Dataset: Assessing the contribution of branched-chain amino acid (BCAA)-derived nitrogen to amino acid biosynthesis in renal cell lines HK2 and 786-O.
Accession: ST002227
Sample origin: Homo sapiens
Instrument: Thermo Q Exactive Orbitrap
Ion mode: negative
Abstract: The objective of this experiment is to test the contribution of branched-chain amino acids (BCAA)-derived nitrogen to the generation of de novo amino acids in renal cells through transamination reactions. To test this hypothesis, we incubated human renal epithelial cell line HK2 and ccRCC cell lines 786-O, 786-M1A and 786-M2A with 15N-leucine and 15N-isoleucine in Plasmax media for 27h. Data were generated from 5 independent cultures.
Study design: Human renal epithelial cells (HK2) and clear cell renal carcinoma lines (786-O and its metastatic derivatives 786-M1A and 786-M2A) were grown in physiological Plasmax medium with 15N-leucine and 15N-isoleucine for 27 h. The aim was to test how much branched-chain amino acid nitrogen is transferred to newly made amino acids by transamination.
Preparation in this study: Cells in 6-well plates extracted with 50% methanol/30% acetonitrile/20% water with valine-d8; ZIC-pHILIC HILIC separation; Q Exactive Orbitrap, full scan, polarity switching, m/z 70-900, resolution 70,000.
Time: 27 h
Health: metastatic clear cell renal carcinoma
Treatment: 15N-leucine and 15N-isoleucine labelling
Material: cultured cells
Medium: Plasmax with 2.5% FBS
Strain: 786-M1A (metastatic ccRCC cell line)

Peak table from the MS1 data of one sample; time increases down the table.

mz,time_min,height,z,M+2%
203.834,2.19,2.1e5,-,-
125.900,2.19,2.1e5,-,-
114.901,2.19,6.1e4,-,-
229.057,2.19,5.3e4,-,-
76.988,2.19,5.0e4,-,-
334.895,2.21,2.9e5,-,-
86.024,2.21,6.2e4,-,-
122.024,2.21,6.1e4,-,-
109.052,2.21,5.3e4,-,-
273.083,2.21,5.2e4,-,-
84.009,2.23,3.7e5,-,-
169.123,2.23,5.1e4,-,-
99.045,2.25,1.3e5,-,-
312.913,2.25,1.2e5,-,-
228.931,2.27,4.5e5,-,-
206.949,2.27,1.0e5,-,-
440.859,2.27,7.1e4,-,-
160.849,2.27,6.0e4,-,-
253.057,2.27,5.0e4,-,-
162.902,2.29,1.1e5,-,-
252.883,2.29,9.3e4,-,-
264.160,2.29,7.4e4,-,-
197.031,2.29,5.8e4,-,-
310.901,2.29,5.7e4,-,-
116.928,2.31,7.5e5,-,-
80.916,2.31,1.3e5,-,-
134.061,2.33,2.0e5,-,-
164.899,2.33,7.3e4,-,-
272.921,2.33,6.4e4,-,-
125.900,2.35,2.1e5,-,-
140.978,2.35,9.3e4,-,-
249.781,2.35,6.7e4,-,-
196.902,2.35,5.1e4,-,-
313.930,2.38,1.1e5,-,-
268.923,2.38,9.5e4,-,-
138.019,2.40,6.4e5,-,-
105.936,2.40,6.1e5,-,-
294.903,2.40,2.1e5,-,-
400.867,2.40,1.8e5,-,-
350.869,2.40,5.7e4,-,-
219.142,2.40,5.1e4,-,-
80.917,2.42,1.3e5,-,-
261.149,2.42,6.9e4,-,-
129.092,2.44,5.7e5,-,-
301.071,2.44,8.5e4,-,-
75.015,2.44,8.3e4,-,-
244.905,2.44,6.7e4,-,-
298.912,2.44,5.8e4,-,-
125.899,2.46,2.1e5,-,-
76.970,2.46,1.7e5,-,-
162.959,2.48,3.2e5,-,-
244.170,2.48,1.0e5,-,-
207.829,2.48,8.4e4,-,-
337.905,2.48,6.7e4,-,-
312.010,2.48,6.0e4,-,-
310.877,2.48,5.8e4,-,-
122.967,2.50,1.5e5,-,-
166.957,2.50,1.3e5,-,-
284.267,2.50,9.1e4,-,-
138.019,2.52,7.2e5,-,-
130.931,2.52,1.2e5,-,-
294.178,2.52,1.1e5,-,-
238.108,2.52,8.5e4,-,-
214.070,2.52,7.1e4,-,-
196.866,2.54,3.7e5,-,-
107.050,2.54,1.6e5,-,-
256.235,2.54,1.1e5,-,-
325.183,2.54,7.8e4,-,-
330.170,2.54,6.4e4,-,-
325.155,2.54,5.8e4,-,-
165.091,2.54,5.7e4,-,-
212.834,2.57,3.1e5,-,-
210.051,2.57,1.3e5,-,-
174.059,2.57,1.3e5,-,-
436.282,2.57,1.1e5,-,-
129.019,2.57,1.0e5,-,-
464.312,2.57,8.0e4,-,-
75.015,2.57,7.8e4,-,-
152.071,2.57,7.3e4,-,-
253.057,2.57,6.6e4,-,-
307.165,2.57,5.5e4,-,-
154.087,2.59,6.0e5,1,-
115.040,2.59,5.0e5,-,-
281.248,2.59,3.7e5,1,-
135.970,2.59,2.5e5,-,-
231.080,2.59,2.5e5,-,-
260.128,2.59,1.9e5,-,-
500.277,2.59,1.6e5,-,-
556.323,2.59,1.5e5,-,-
149.060,2.59,7.8e4,-,-
194.868,2.61,4.9e5,-,-
478.293,2.61,1.6e5,-,-
216.830,2.61,1.4e5,-,-
172.142,2.61,1.4e5,-,-
155.071,2.61,1.0e5,-,-
227.128,2.61,1.0e5,-,-
169.123,2.61,5.2e4,-,-
138.019,2.63,7.7e5,-,-
138.086,2.63,7.3e5,-,-
421.213,2.63,7.3e5,-,-
